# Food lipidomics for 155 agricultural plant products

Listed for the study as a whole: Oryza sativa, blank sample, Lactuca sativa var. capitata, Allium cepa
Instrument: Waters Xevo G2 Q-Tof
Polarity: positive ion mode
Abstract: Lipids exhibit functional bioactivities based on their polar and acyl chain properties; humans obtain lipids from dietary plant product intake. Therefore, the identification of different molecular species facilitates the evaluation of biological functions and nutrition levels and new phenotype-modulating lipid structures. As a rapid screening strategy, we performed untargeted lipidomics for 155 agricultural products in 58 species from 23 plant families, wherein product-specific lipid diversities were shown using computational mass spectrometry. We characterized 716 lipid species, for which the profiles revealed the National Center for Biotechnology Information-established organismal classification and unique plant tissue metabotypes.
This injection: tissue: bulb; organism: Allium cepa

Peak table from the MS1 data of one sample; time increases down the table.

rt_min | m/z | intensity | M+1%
9.27 | 695.646 | 2.7e2 | -
9.28 | 954.832 | 7.5e2 | -
9.28 | 879.811 | 7.5e2 | -
9.28 | 694.660 | 4.9e2 | -
9.28 | 955.857 | 3.9e2 | -
9.28 | 690.523 | 2.9e2 | -
9.28 | 992.821 | 5.4e2 | -
9.28 | 871.579 | 2.9e2 | -
9.29 | 992.841 | 5.1e2 | -
9.29 | 690.491 | 4.9e2 | -
9.29 | 988.927 | 5.6e2 | -
9.30 | 129.106 | 3.2e2 | -
9.30 | 715.514 | 3.0e2 | -
9.30 | 689.489 | 3.9e2 | -
9.30 | 338.336 | 3.1e2 | -
9.30 | 716.531 | 2.9e2 | -
9.31 | 395.360 | 3.9e2 | -
9.31 | 167.040 | 3.7e2 | -
9.31 | 906.852 | 3.5e2 | -
9.31 | 671.449 | 3.8e2 | -
9.31 | 872.562 | 3.4e2 | -
9.31 | 139.128 | 3.1e2 | -
9.31 | 427.380 | 2.8e2 | -
9.31 | 241.204 | 2.8e2 | -
9.32 | 872.579 | 4.6e2 | -
9.32 | 207.160 | 4.0e2 | -
9.32 | 993.847 | 2.7e2 | -
9.32 | 945.861 | 6.8e2 | 35
9.33 | 392.293 | 3.9e2 | -
9.33 | 942.841 | 9.0e2 | 54
9.33 | 111.094 | 2.9e2 | -
9.34 | 129.102 | 4.8e2 | -
9.34 | 735.693 | 4.7e2 | -
9.34 | 714.496 | 4.4e2 | -
9.34 | 690.504 | 6.2e2 | -
9.34 | 714.521 | 3.4e2 | -
9.34 | 736.682 | 6.6e2 | -
9.34 | 737.686 | 5.3e2 | -
9.35 | 871.572 | 3.0e2 | -
9.35 | 700.611 | 2.9e2 | -
9.36 | 711.474 | 2.9e2 | -
9.37 | 693.444 | 5.0e2 | -
9.37 | 906.845 | 3.1e2 | -
9.37 | 722.672 | 3.0e2 | -
9.37 | 573.484 | 2.8e2 | -
9.39 | 188.966 | 4.4e2 | -
9.39 | 1376.230 | 3.1e2 | -
9.40 | 689.498 | 3.4e2 | -
9.40 | 198.160 | 3.1e2 | -
9.40 | 736.666 | 7.4e2 | -
9.40 | 1159.061 | 6.5e2 | -
9.40 | 784.512 | 4.2e2 | -
9.40 | 279.163 | 3.4e2 | -
9.40 | 715.578 | 3.0e2 | -
9.41 | 1160.028 | 5.5e2 | -
9.41 | 699.589 | 4.6e2 | -
9.41 | 832.765 | 3.7e2 | -
9.41 | 712.469 | 3.6e2 | -
9.42 | 1345.242 | 2.7e2 | -
9.43 | 932.842 | 5.8e2 | -
9.43 | 735.690 | 5.6e2 | -
9.43 | 832.795 | 4.6e2 | -
9.43 | 129.101 | 4.4e2 | -
9.43 | 1159.020 | 4.0e2 | -
9.43 | 338.346 | 3.4e2 | -
9.43 | 871.801 | 3.0e2 | -
9.43 | 713.482 | 2.6e2 | -
9.43 | 921.639 | 3.2e2 | -
9.44 | 735.672 | 5.4e2 | -
9.44 | 1372.301 | 3.1e2 | -
9.44 | 130.052 | 3.0e2 | -
9.44 | 922.632 | 3.8e2 | -
9.45 | 696.643 | 7.8e2 | -
9.45 | 783.546 | 4.0e2 | -
9.45 | 167.035 | 3.7e2 | -
9.45 | 712.507 | 3.5e2 | -
9.45 | 920.640 | 3.5e2 | -
9.46 | 392.288 | 6.9e2 | -
9.46 | 111.091 | 2.7e2 | -
9.46 | 693.451 | 5.3e2 | -
9.46 | 171.156 | 3.3e2 | -
9.47 | 971.881 | 6.8e2 | -
9.47 | 169.138 | 2.7e2 | -
9.47 | 958.879 | 7.5e2 | -
9.47 | 689.498 | 4.0e2 | -
9.47 | 866.814 | 3.4e2 | -
9.48 | 990.940 | 4.5e2 | -
9.48 | 671.473 | 3.3e2 | -
9.48 | 139.115 | 2.9e2 | -
9.49 | 169.128 | 3.3e2 | -
9.50 | 956.853 | 9.2e2 | -
9.50 | 241.205 | 5.2e2 | -
9.50 | 125.109 | 4.7e2 | -
9.50 | 931.889 | 3.2e2 | -
9.50 | 711.496 | 2.6e2 | -
9.51 | 199.167 | 2.9e2 | -
9.51 | 207.159 | 2.8e2 | -
9.51 | 968.864 | 3.7e2 | -
9.51 | 714.515 | 4.0e2 | 26
9.52 | 198.160 | 5.1e2 | -
